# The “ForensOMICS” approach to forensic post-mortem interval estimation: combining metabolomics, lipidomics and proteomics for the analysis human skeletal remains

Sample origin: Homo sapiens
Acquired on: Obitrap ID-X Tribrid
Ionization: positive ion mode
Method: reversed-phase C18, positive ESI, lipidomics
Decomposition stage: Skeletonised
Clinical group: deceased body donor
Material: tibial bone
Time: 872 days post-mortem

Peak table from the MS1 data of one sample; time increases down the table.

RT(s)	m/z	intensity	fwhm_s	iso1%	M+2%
480	873.677	7.7e5	6	-	-
481	773.622	2.1e6	8	-	-
481	710.556	2.1e6	5	46	-
481	568.401	9.4e5	15	-	-
481	539.384	8.5e5	16	-	-
481	764.602	8.4e5	10	-	-
481	790.620	8.1e5	13	-	-
481	959.718	7.1e5	4	-	-
481	534.388	6.1e5	5	-	-
481	844.671	5.7e5	11	-	-
481	713.009	7.8e5	8	-	-
482	868.683	1.1e6	28	-	-
482	774.624	1.0e6	23	-	-
482	900.696	8.5e5	11	-	-
482	771.611	6.6e5	9	-	-
482	770.647	6.0e5	6	-	-
483	684.574	6.5e5	3	-	-
484	790.588	1.4e6	4	-	-
484	1007.831	1.2e6	28	-	-
484	946.654	1.1e6	12	-	-
484	837.090	1.1e6	16	-	-
484	709.445	1.1e6	13	-	-
484	853.695	1.0e6	12	-	-
484	909.622	1.0e6	11	-	-
484	815.077	1.0e6	16	-	-
484	651.122	9.1e5	14	-	-
484	803.600	8.9e5	24	-	-
484	981.820	8.8e5	4	-	-
484	513.419	8.6e5	54	-	-
484	1005.776	8.4e5	9	-	-
484	846.681	8.0e5	5	-	-
484	1022.822	7.6e5	8	-	-
484	537.536	7.4e5	3	-	-
484	646.971	7.2e5	4	-	-
484	797.630	7.2e5	7	-	-
484	716.552	7.2e5	4	-	-
484	656.531	6.9e5	16	-	-
484	612.503	6.7e5	4	-	-
484	834.611	6.7e5	11	-	-
484	557.444	6.4e5	9	-	-
484	859.103	5.8e5	10	-	-
484	592.420	1.5e6	9	-	-
484	797.498	1.1e6	9	-	-
484	735.023	8.9e5	9	-	-
484	869.687	7.0e5	9	-	-
484	483.879	7.0e5	26	-	-
484	690.996	6.0e5	10	-	-
484	596.509	5.6e5	11	-	-
485	841.692	1.1e6	25	-	-
485	924.641	9.0e5	10	-	-
485	945.650	1.3e6	15	-	-
486	863.678	2.2e6	9	-	-
486	651.456	9.6e5	14	-	-
486	898.684	7.6e5	13	-	-
486	469.361	7.1e5	14	-	-
486	712.571	1.4e6	5	42	-
486	539.384	9.0e5	7	-	-
487	598.086	7.8e5	17	-	-
487	363.311	6.0e5	9	-	-
487	788.641	2.0e6	4	-	-
487	738.587	1.8e6	9	-	-
487	897.679	1.6e6	15	-	-
487	578.413	1.3e6	6	-	-
487	833.698	1.1e6	3	-	-
487	452.395	1.0e6	14	-	-
487	1019.757	9.9e5	25	-	-
487	878.670	9.1e5	14	-	-
487	809.631	8.8e5	4	-	-
487	656.583	7.6e5	8	-	-
487	889.693	7.6e5	16	-	-
487	584.437	7.3e5	5	-	-
487	496.385	7.3e5	7	-	-
487	469.393	6.9e5	6	-	-
487	1022.778	6.7e5	6	-	-
487	557.445	6.5e5	7	-	-
487	668.984	5.8e5	6	-	-
488	800.624	1.9e6	4	65	-
488	628.463	6.1e5	9	-	-
488	628.499	5.8e5	13	-	-
488	980.816	1.3e6	11	74	-
488	1022.824	6.8e5	9	-	-
489	1008.840	1.4e6	17	76	-
489	781.634	1.2e6	17	-	-
489	832.667	1.1e6	11	-	-
489	908.756	6.7e5	4	-	-
489	651.455	6.5e5	5	-	-
489	1037.773	2.7e6	37	-	-
489	804.635	2.5e6	13	52	-
489	826.639	2.0e6	6	79	-
489	1184.844	2.0e6	4	-	-
489	958.800	1.9e6	14	56	-
489	1006.827	1.7e6	18	-	-
489	932.717	1.4e6	30	-	-
489	920.689	1.4e6	5	-	-
489	736.572	1.2e6	4	69	-
489	984.740	1.0e6	9	-	-
489	696.577	7.7e5	10	-	-
489	776.639	7.5e5	13	-	-
489	739.591	6.9e5	7	-	-
489	943.795	6.8e5	12	-	-
490	861.668	2.0e6	19	-	-
490	659.513	1.5e6	5	-	-
490	742.618	1.3e6	6	47	-
490	790.654	9.3e5	7	-	-
490	703.540	8.3e5	19	-	-
490	687.934	7.9e5	6	-	-
490	844.669	7.5e5	5	-	-
490	1054.773	7.4e5	5	-	-
490	871.665	6.9e5	6	-	-
490	842.025	6.4e5	3	-	-
491	552.535	2.0e6	4	-	-
491	534.524	1.2e6	5	-	-
492	770.645	8.7e5	9	-	-
492	808.665	6.8e5	13	-	-
492	596.509	6.5e5	6	-	-
492	726.587	2.8e6	6	52	-
492	593.089	8.5e5	7	-	-
492	714.587	6.7e5	3	-	-
492	597.751	5.8e5	5	-	-
493	583.076	8.5e5	43	-	-
493	524.709	6.9e5	8	-	-
493	712.605	8.0e5	16	-	-
493	756.598	6.5e5	5	-	-
493	840.689	5.9e5	5	-	-
494	550.628	2.7e6	5	43	-
494	907.702	1.4e6	32	-	-
494	866.668	1.0e6	7	-	-
494	528.406	9.2e5	17	-	-
494	851.712	2.9e6	22	38	-
494	822.680	2.8e6	18	-	-
494	828.654	2.3e6	4	-	-
494	905.694	2.3e6	19	-	-
494	979.762	1.9e6	42	-	-
494	765.643	1.1e6	9	-	-
494	819.510	7.4e5	3	-	-
494	830.655	7.3e5	9	-	-
494	849.662	7.1e5	9	-	-
494	1030.790	6.6e5	8	-	-
494	491.876	6.2e5	13	-	-
494	583.410	6.1e5	7	-	-
495	810.599	1.1e6	5	-	-
495	558.417	7.5e5	3	-	-
495	539.384	6.7e5	7	-	-
495	698.592	6.3e5	4	-	-
495	540.411	5.9e5	12	-	-
496	856.685	2.4e6	6	-	-
496	998.783	1.2e6	25	-	-
496	814.634	1.1e6	14	-	-
496	752.640	8.8e5	10	-	-
496	959.731	5.9e5	6	-	-
496	628.463	5.6e5	3	-	-
497	968.165	8.3e5	12	-	-
497	554.059	6.6e5	3	-	-
497	957.782	1.1e6	30	-	-
497	914.707	9.5e5	33	-	-
497	568.400	9.3e5	2	97	-
497	690.997	7.8e5	5	-	-
497	584.437	7.5e5	8	-	-
497	874.677	7.4e5	5	-	-
497	651.122	6.8e5	6	126	-
497	872.699	5.9e5	4	-	-
497	523.001	5.7e5	3	-	-
498	950.719	2.4e6	21	-	-
498	781.622	1.8e6	5	-	-
498	799.605	7.7e5	13	-	-
498	999.790	7.1e5	7	-	-
498	747.567	6.6e5	9	-	-
498	714.588	1.6e6	4	43	-
498	1018.754	1.5e6	18	-	-
498	878.670	9.3e5	7	-	-
498	990.180	8.4e5	8	-	-
498	845.668	7.8e5	4	-	-
498	1012.779	5.8e5	3	-	-
499	841.658	7.2e5	5	-	-
499	1028.773	6.6e5	5	-	-
499	834.648	1.4e6	8	-	-
499	866.670	8.8e5	3	-	-
499	709.948	8.0e5	5	-	-
499	694.562	7.8e5	9	-	-
499	700.609	7.6e5	3	-	-
500	808.630	2.7e6	7	51	-
500	833.647	1.5e6	6	-	-
500	682.562	1.1e6	9	-	-
500	803.662	9.7e5	5	-	-
500	797.632	9.4e5	20	-	-
500	651.791	9.0e5	4	-	-
500	578.414	6.9e5	4	-	-
501	958.733	9.8e5	40	-	-
501	638.973	7.4e5	10	-	-
501	799.649	2.3e6	7	-	-
501	984.742	1.1e6	10	-	-
501	731.960	8.9e5	28	-	-
501	946.654	8.3e5	4	-	-
501	1054.774	7.8e5	5	-	-
502	712.608	1.4e6	6	52	-
503	684.203	9.2e5	5	-	-
503	554.060	7.2e5	4	-	-
503	439.383	6.3e5	6	-	-
503	821.668	2.7e6	15	-	-
503	762.624	2.7e6	18	54	-
503	846.681	2.7e6	25	-	-
503	900.729	2.3e6	12	-	-
503	369.352	1.6e6	6	-	-
503	1010.750	1.5e6	6	-	-
503	829.616	1.3e6	6	-	-
503	823.648	9.2e5	21	-	-
503	882.741	8.9e5	15	-	-
503	643.406	8.8e5	26	-	-
503	493.651	6.1e5	6	-	-
504	921.685	1.1e6	21	56	-
504	593.089	7.1e5	3	-	-
504	665.921	6.0e5	4	-	-
504	866.599	7.2e5	7	-	-
504	753.973	7.1e5	6	-	-
505	848.696	2.3e6	22	-	-
505	1053.769	2.0e6	19	-	-
505	847.684	1.8e6	16	-	-
505	933.717	1.6e6	11	-	-
505	968.165	1.2e6	26	-	-
505	909.623	1.2e6	28	82	-
505	496.421	1.2e6	10	-	-
505	819.510	1.2e6	6	-	-
505	584.473	1.2e6	39	-	-
505	901.729	1.1e6	5	-	-
505	549.488	1.0e6	5	-	-
505	834.614	9.5e5	5	-	-
505	767.655	8.6e5	4	-	-
505	713.010	7.2e5	8	-	-
505	628.499	6.9e5	25	-	-
505	779.656	6.3e5	5	-	-
505	703.540	6.1e5	3	-	-
505	708.577	2.4e6	10	50	-
505	872.697	9.7e5	6	-	-
505	539.384	7.4e5	6	-	-
505	589.481	7.0e5	3	-	-
505	1032.805	6.0e5	4	-	-
505	725.609	6.0e5	3	-	-
506	854.670	2.8e6	6	59	-
506	844.666	2.5e6	6	54	-
506	584.525	1.8e6	6	-	-
506	660.556	1.1e6	5	-	-
506	716.604	1.1e6	3	-	-
506	722.593	1.0e6	13	-	-
507	856.684	2.5e6	6	67	29
507	926.760	1.2e6	13	-	-
507	828.716	9.1e5	18	-	-
507	774.624	5.6e5	5	-	-
507	788.641	1.9e6	9	55	-
507	1018.826	1.0e6	19	-	-
507	875.715	9.8e5	26	-	-
507	967.664	8.5e5	4	-	-
507	651.455	6.1e5	8	-	-
507	888.736	6.0e5	11	-	-
508	734.594	2.0e6	10	50	-
508	700.608	1.7e6	5	49	-
508	524.374	7.8e5	10	-	-
508	564.359	6.4e5	6	-	-
508	882.700	2.7e6	9	75	-
508	827.712	1.8e6	17	-	-
508	615.490	1.5e6	15	-	-
508	760.610	1.3e6	9	-	-
508	733.557	7.6e5	5	-	-
508	469.394	6.4e5	6	-	-
509	755.655	1.5e6	6	-	-
509	843.631	1.1e6	9	-	-
509	568.401	8.6e5	14	-	-
509	852.725	7.8e5	4	-	-
509	908.788	7.0e5	7	-	-
509	601.470	6.2e5	17	-	-
509	804.635	7.4e5	6	-	-
509	735.022	7.0e5	3	-	-
509	687.933	6.5e5	3	-	-
510	1005.777	1.2e6	54	-	-
510	1000.742	9.4e5	6	-	-
510	983.714	7.0e5	2	-	-
510	621.393	6.9e5	6	-	-
510	975.720	6.3e5	6	-	-
511	786.622	1.9e6	3	-	-
511	1024.837	1.2e6	6	-	-
511	1026.851	9.2e5	8	-	-
511	1007.791	9.1e5	7	81	-
511	1011.749	7.1e5	5	-	-
511	797.999	7.4e5	13	-	-
511	439.382	6.5e5	7	-	-
511	731.580	6.0e5	5	-	-
512	575.503	2.1e6	11	48	-
512	814.667	1.7e6	16	41	-
512	848.659	1.2e6	21	61	-
512	874.676	1.0e6	13	-	-
512	568.735	6.2e5	10	-	-
512	540.411	5.8e5	9	-	-
512	876.693	8.7e5	4	-	-
512	878.704	8.6e5	7	-	-
513	959.717	1.4e6	14	-	-
513	977.745	1.2e6	34	-	-
513	764.604	9.6e5	3	-	-
513	775.986	8.8e5	8	-	-
513	708.512	7.0e5	10	-	-
513	452.395	6.1e5	6	-	-
514	621.770	1.2e6	8	-	-
514	757.595	1.0e6	14	-	-
514	550.555	9.5e5	4	-	-
514	656.531	9.2e5	5	-	-
514	908.754	9.2e5	17	-	-
514	881.116	8.0e5	6	-	-
514	638.972	7.4e5	8	-	-
514	1030.789	7.3e5	16	-	-
514	915.764	7.3e5	11	-	-
514	855.630	7.0e5	5	-	-
515	601.519	2.5e6	5	51	-
515	761.652	1.7e6	5	-	-
515	748.609	2.7e6	5	48	-
515	926.716	2.5e6	14	-	-
515	619.530	1.3e6	4	-	-
515	910.124	1.2e6	7	-	-
515	797.497	1.2e6	6	-	-
515	1003.762	1.1e6	59	-	-
515	843.706	1.1e6	20	-	-
515	967.663	1.0e6	17	-	-
515	753.973	8.8e5	7	-	-
515	563.738	7.1e5	4	-	-
515	831.632	7.0e5	4	-	-
515	1028.772	6.1e5	15	-	-
515	1026.851	6.0e5	3	-	-
516	908.715	2.8e6	9	-	-
516	928.727	2.7e6	23	-	-
516	899.695	2.7e6	14	-	-
516	831.694	1.9e6	4	-	-
516	976.743	1.5e6	33	-	-
516	664.587	1.2e6	5	-	-
516	686.557	1.2e6	3	-	-
516	985.734	1.1e6	18	-	-
516	998.823	1.1e6	13	-	-
516	961.825	1.0e6	18	-	-
516	972.752	9.7e5	3	-	-
516	984.748	7.9e5	38	-	-
516	1024.837	7.4e5	12	-	-
516	1000.744	6.3e5	7	-	-
516	886.728	2.1e6	15	-	-
516	774.626	2.0e6	13	-	-
516	1004.774	1.8e6	51	-	-
516	885.717	1.7e6	29	-	-
516	641.511	1.6e6	4	-	-
516	997.773	1.4e6	49	-	-
516	725.612	8.6e5	6	-	-
516	859.103	5.7e5	3	-	-
518	837.090	1.0e6	16	-	-
518	834.612	7.2e5	13	-	-
518	843.631	1.3e6	7	66	-
518	622.105	1.0e6	8	-	-
519	856.678	9.8e5	21	-	-
519	869.646	9.1e5	9	-	-
519	819.511	8.2e5	23	-	-
520	811.605	1.7e6	4	-	-
520	717.622	1.6e6	12	-	-
520	1009.846	1.2e6	12	-	-
520	592.566	1.0e6	6	-	-
520	1134.787	1.0e6	4	-	-
520	803.659	8.6e5	10	-	-
521	1052.765	2.5e6	32	-	-
521	1097.796	1.8e6	13	-	-
521	786.624	1.4e6	6	-	-
521	1170.856	1.0e6	32	-	-
521	775.630	9.3e5	14	-	-
521	1020.769	1.9e6	45	72	-
521	636.780	1.2e6	6	-	-
521	909.622	1.2e6	5	-	-
521	921.684	1.1e6	15	-	-
521	612.761	1.0e6	8	-	-
521	1082.804	9.3e5	48	-	-
521	866.599	9.0e5	6	-	-
521	775.986	8.2e5	3	-	-
521	915.691	8.0e5	20	-	-
521	616.959	7.8e5	8	-	-
521	990.180	6.2e5	6	-	-
521	363.311	5.9e5	8	-	-
522	972.754	1.0e6	3	-	-
522	598.086	7.4e5	6	-	-
523	700.570	1.2e6	3	-	-
523	924.641	9.5e5	34	-	-
523	1108.771	9.4e5	5	72	-
523	819.653	9.1e5	14	-	-
523	583.076	6.6e5	6	-	-
523	724.609	2.5e6	8	45	-
523	872.697	1.2e6	15	-	-
523	939.687	1.0e6	21	-	-
523	539.050	8.9e5	12	-	-
523	665.921	7.3e5	7	-	-
523	743.621	7.0e5	6	-	-
523	698.592	6.9e5	6	-	-
523	852.726	6.4e5	8	-	-
523	1010.748	5.6e5	6	-	-
524	889.694	7.4e5	5	-	-
524	1046.784	5.9e5	5	-	-
524	800.639	1.6e6	5	-	-
525	571.460	1.3e6	14	-	-
526	731.543	9.8e5	3	-	-
526	1012.775	7.4e5	11	-	-
526	728.593	2.5e6	7	37	-
526	1009.741	1.7e6	7	-	-
